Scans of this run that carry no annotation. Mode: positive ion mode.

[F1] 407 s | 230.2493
ms2 = [(212.236,100),(123.119,78),(162.013,74),(192.031,71),(132.937,69),(83.086,66),(145.103,64),(171.100,60),(203.020,59),(112.008,55),(84.083,52),(189.007,52),(202.119,50),(126.047,47)]

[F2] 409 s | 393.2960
ms2 = [(393.295,100),(377.215,28),(342.863,25),(326.993,24),(331.905,22),(381.023,22),(192.881,18),(329.174,18),(223.123,17),(263.092,17),(341.073,17),(383.017,16),(320.794,16),(363.048,16)]

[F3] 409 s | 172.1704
ms2 = [(172.170,100),(167.004,11),(102.092,11),(132.004,10),(151.072,9),(123.121,7),(130.046,7),(153.165,6),(154.085,6),(88.076,6),(141.066,6),(147.032,6),(80.996,6),(155.110,6)]

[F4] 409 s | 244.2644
ms2 = [(244.265,100),(203.026,23),(227.165,22),(80.952,22),(147.038,20),(86.107,16),(142.077,16),(227.090,16),(226.074,15),(157.101,13),(194.124,12),(116.116,12),(128.981,12),(156.998,12)]

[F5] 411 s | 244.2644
ms2 = [(244.264,100),(114.955,14),(157.017,13),(127.044,12),(105.073,10),(163.010,10),(84.961,9),(185.050,9),(211.061,9),(227.264,9),(167.107,8),(91.056,8),(113.960,8),(229.068,6)]

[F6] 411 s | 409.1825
ms2 = [(409.183,100),(274.964,14),(136.125,13),(332.947,13),(360.065,12),(257.025,12),(279.086,11),(224.015,11),(115.078,11),(266.959,11),(272.023,11),(367.058,11),(383.090,11),(214.175,10)]

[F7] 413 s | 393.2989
ms2 = [(393.299,100),(255.997,20),(328.050,14),(246.077,14),(320.979,14),(137.136,13),(339.218,13),(123.120,12),(185.064,12),(99.082,11),(217.018,11),(391.377,11),(99.992,10),(151.111,10)]

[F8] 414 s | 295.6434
ms2 = [(255.990,100),(279.235,92),(197.020,87),(167.037,85),(102.091,80),(205.037,75),(286.144,75),(294.140,73),(96.056,70),(111.045,70),(171.033,68),(195.030,67),(222.119,65),(95.079,58)]

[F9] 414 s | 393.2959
ms2 = [(393.300,100),(338.994,12),(122.067,11),(149.027,11),(227.065,11),(365.681,11),(227.137,9),(233.031,9),(304.078,9),(172.103,9),(281.179,9),(368.014,8),(191.016,8),(243.989,8)]

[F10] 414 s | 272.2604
ms2 = [(254.249,100),(255.251,36),(272.261,32),(88.079,22),(201.127,22),(148.993,20),(198.077,20),(237.985,18),(115.076,17),(161.135,17),(95.092,17),(189.018,17),(169.016,16),(190.131,16)]

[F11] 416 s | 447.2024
ms2 = [(133.066,100),(297.135,12),(134.067,10),(279.128,9),(429.178,7),(147.064,5),(280.116,4),(151.072,4),(152.890,4),(243.084,4),(328.994,3),(115.075,3),(155.005,3),(180.996,3)]

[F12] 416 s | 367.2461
ms2 = [(367.245,100),(365.184,12),(167.085,11),(339.989,11),(241.075,10),(209.021,9),(336.042,9),(313.196,9),(191.071,8),(258.963,8),(166.081,8),(123.040,8),(298.930,8),(237.118,8)]

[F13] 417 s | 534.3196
ms2 = [(184.075,100),(534.317,69),(104.109,29),(124.999,14),(520.341,9),(518.326,7),(429.224,7),(199.085,7),(259.112,6),(278.226,6),(386.682,6),(469.434,6),(516.704,6),(289.174,5)]

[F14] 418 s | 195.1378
ms2 = [(135.045,100),(195.137,66),(148.006,59),(141.995,48),(143.052,43),(152.121,43),(119.017,39),(119.950,38),(152.061,37),(178.975,35),(157.002,34),(171.960,34),(184.921,34),(126.979,33)]

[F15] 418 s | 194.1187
ms2 = [(194.117,100),(135.046,54),(164.081,31),(188.957,22),(100.993,21),(160.062,20),(151.061,19),(148.005,19),(98.988,19),(136.045,17),(149.942,17),(175.921,17),(189.043,17),(151.952,16)]

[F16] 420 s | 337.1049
ms2 = [(337.106,100),(295.154,32),(165.090,25),(221.121,25),(335.215,24),(169.019,23),(237.086,23),(331.223,23),(198.058,21),(227.061,21),(237.001,20),(335.143,18),(247.055,16),(274.875,15)]

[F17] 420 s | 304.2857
ms2 = [(304.284,100),(256.001,22),(302.261,20),(169.018,19),(211.135,16),(203.932,15),(249.014,15),(242.975,14),(284.268,14),(96.927,13),(206.162,13),(177.966,12),(122.087,12),(273.987,12)]

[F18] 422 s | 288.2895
ms2 = [(288.290,100),(205.039,18),(274.024,17),(106.089,14),(124.091,14),(196.036,13),(192.987,12),(266.109,12),(132.079,11),(122.022,11),(162.951,11),(196.965,11),(229.089,11),(265.035,11)]

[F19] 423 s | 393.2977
ms2 = [(393.296,100),(149.030,15),(158.091,13),(257.090,13),(321.246,12),(345.001,12),(356.127,12),(123.080,10),(173.097,10),(353.061,10),(177.089,9),(213.008,9),(277.109,9),(329.130,9)]

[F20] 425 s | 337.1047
ms2 = [(337.105,100),(335.217,13),(335.247,13),(97.066,13),(268.967,11),(123.121,11),(166.983,10),(180.992,10),(333.942,10),(160.024,10),(187.034,10),(196.037,10),(312.978,10),(202.109,9)]

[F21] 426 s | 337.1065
ms2 = [(337.106,100),(261.098,17),(331.213,17),(261.060,15),(331.085,14),(150.950,14),(200.003,13),(142.965,13),(140.991,11),(299.003,11),(220.147,11),(188.982,10),(124.045,10),(277.097,10)]

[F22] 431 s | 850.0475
ms2 = [(808.002,100),(850.055,26),(809.009,18),(437.191,10),(675.998,9),(184.075,9),(227.923,9),(245.936,9),(563.971,7),(329.982,7),(236.956,6),(86.095,6),(635.962,6),(520.035,5)]

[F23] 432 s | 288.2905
ms2 = [(288.289,100),(88.078,11),(255.018,9),(172.069,9),(104.103,7),(231.031,7),(179.041,7),(113.062,6),(166.061,6),(133.032,6),(184.944,6),(267.118,6),(79.055,6),(150.970,6)]

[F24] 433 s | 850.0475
ms2 = [(808.004,100),(850.048,18),(808.995,12),(227.926,10),(675.973,7),(810.003,7),(676.979,6),(809.052,6),(299.935,6),(451.951,4),(563.975,4),(83.020,4),(830.066,3),(655.986,3)]

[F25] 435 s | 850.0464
ms2 = [(808.005,100),(850.045,12),(675.985,11),(809.019,8),(184.070,8),(543.969,8),(391.931,7),(672.621,6),(153.006,6),(832.951,5),(302.077,5),(155.981,5),(164.953,5),(226.151,5)]

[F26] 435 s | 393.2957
ms2 = [(393.297,100),(335.186,12),(80.948,9),(320.979,9),(165.990,9),(279.155,9),(188.070,8),(189.025,8),(95.086,8),(137.132,8),(152.955,8),(371.192,8),(171.119,8),(184.075,8)]

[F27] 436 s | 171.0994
ms2 = [(171.102,100),(129.977,22),(131.934,21),(160.061,19),(140.825,15),(146.994,14),(148.025,13),(149.938,13),(155.974,13),(119.000,12),(153.974,11),(100.992,10),(85.066,8),(102.969,8)]

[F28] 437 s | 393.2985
ms2 = [(393.297,100),(149.022,31),(323.010,19),(128.988,15),(340.991,13),(358.667,12),(208.138,12),(129.061,12),(200.008,12),(249.132,12),(374.276,12),(98.990,11),(173.996,11),(213.165,11)]

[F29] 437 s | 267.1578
ms2 = [(267.157,100),(254.154,12),(194.976,10),(212.139,10),(258.110,10),(123.112,10),(79.081,9),(124.125,9),(171.035,8),(193.194,7),(203.131,7),(221.151,7),(201.133,7),(214.064,7)]

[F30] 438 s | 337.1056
ms2 = [(337.104,100),(79.057,18),(335.217,18),(177.004,16),(247.238,15),(115.971,14),(261.043,14),(308.153,14),(246.952,13),(313.212,13),(162.950,12),(288.989,12),(181.083,11),(210.894,11)]

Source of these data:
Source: Mus musculus
Instrument: maXis 4G
Study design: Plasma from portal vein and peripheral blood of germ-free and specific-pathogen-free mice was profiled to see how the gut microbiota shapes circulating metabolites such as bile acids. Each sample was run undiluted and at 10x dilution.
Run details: dose: undiluted; setting: specific-pathogen-free; material: portal vein blood plasma; extract: methanol
Title: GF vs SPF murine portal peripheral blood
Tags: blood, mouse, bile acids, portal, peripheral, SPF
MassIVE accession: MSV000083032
